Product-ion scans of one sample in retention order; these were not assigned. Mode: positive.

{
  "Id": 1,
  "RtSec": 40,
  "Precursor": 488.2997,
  "moz": [488.305,415.218,135.083,119.082,74.098],
  "abundance": [1.000,0.399,0.024,0.090,0.407]
}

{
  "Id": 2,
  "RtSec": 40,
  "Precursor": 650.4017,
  "moz": [650.410,456.176,456.162,455.176,453.199,438.193,437.208,437.180,432.237,415.211,281.139,219.173,119.085],
  "abundance": [1.000,0.135,0.061,0.036,0.036,0.048,0.024,0.036,0.272,0.570,0.057,0.758,0.093]
}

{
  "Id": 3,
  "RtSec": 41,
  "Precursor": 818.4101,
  "moz": [818.413,432.236,415.209,404.205,387.181,281.136,135.080,119.086],
  "abundance": [0.177,0.476,1.000,0.122,0.253,0.051,0.034,0.097]
}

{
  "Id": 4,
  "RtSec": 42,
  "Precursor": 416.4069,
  "moz": [136.084,135.081,120.089,119.086,91.056],
  "abundance": [0.038,0.054,0.586,1.000,0.031]
}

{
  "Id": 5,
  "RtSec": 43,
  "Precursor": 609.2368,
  "moz": [609.240,195.036,116.968],
  "abundance": [0.367,1.000,0.082]
}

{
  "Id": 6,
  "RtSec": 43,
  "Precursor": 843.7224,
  "moz": [457.167,455.174,455.149,454.199,454.175,453.165,437.201,432.229,429.304,429.212,428.229,416.223,416.200,415.211,133.086],
  "abundance": [0.058,0.086,0.096,0.058,0.057,1.000,0.141,0.140,0.186,0.112,0.084,0.083,0.083,0.229,0.031]
}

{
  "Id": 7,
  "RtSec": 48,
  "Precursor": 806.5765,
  "moz": [806.579,789.582,789.554,454.197,453.163,438.195,437.189,392.163,333.205,203.162,159.135],
  "abundance": [1.000,0.007,0.017,0.007,0.018,0.220,0.165,0.010,0.008,0.011,0.010]
}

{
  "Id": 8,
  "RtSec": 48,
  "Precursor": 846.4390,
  "moz": [846.440,432.238,415.211,281.138,119.086],
  "abundance": [0.108,0.312,1.000,0.052,0.088]
}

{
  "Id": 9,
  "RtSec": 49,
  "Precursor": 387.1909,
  "moz": [387.195,370.184,331.130,314.122,313.121,275.067,258.062,257.059,231.076,227.046,175.015,83.051],
  "abundance": [1.000,0.842,0.855,0.657,0.225,0.086,0.045,0.027,0.051,0.037,0.346,0.058]
}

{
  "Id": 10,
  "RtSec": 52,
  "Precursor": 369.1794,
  "moz": [369.184,313.122,257.055,175.016,83.050,55.057],
  "abundance": [0.585,1.000,0.129,0.077,0.117,0.035]
}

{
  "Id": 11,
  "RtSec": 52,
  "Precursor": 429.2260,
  "moz": [411.320,383.342,369.178,313.117,309.173,257.063,135.084,133.100,119.086,83.050,59.063],
  "abundance": [0.210,0.159,0.563,0.333,0.209,0.033,0.059,0.594,1.000,0.040,0.109]
}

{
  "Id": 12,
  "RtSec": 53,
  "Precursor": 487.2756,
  "moz": [487.281,434.376,73.078,59.063],
  "abundance": [1.000,0.055,0.020,0.179]
}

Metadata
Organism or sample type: Homo sapiens
Study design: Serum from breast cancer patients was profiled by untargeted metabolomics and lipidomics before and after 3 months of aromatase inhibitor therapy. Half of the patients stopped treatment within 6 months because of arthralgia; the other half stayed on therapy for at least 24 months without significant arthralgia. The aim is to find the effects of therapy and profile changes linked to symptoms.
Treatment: aromatase inhibitor therapy
Method: positive mode
Material: serum
Time: 3 months
Clinical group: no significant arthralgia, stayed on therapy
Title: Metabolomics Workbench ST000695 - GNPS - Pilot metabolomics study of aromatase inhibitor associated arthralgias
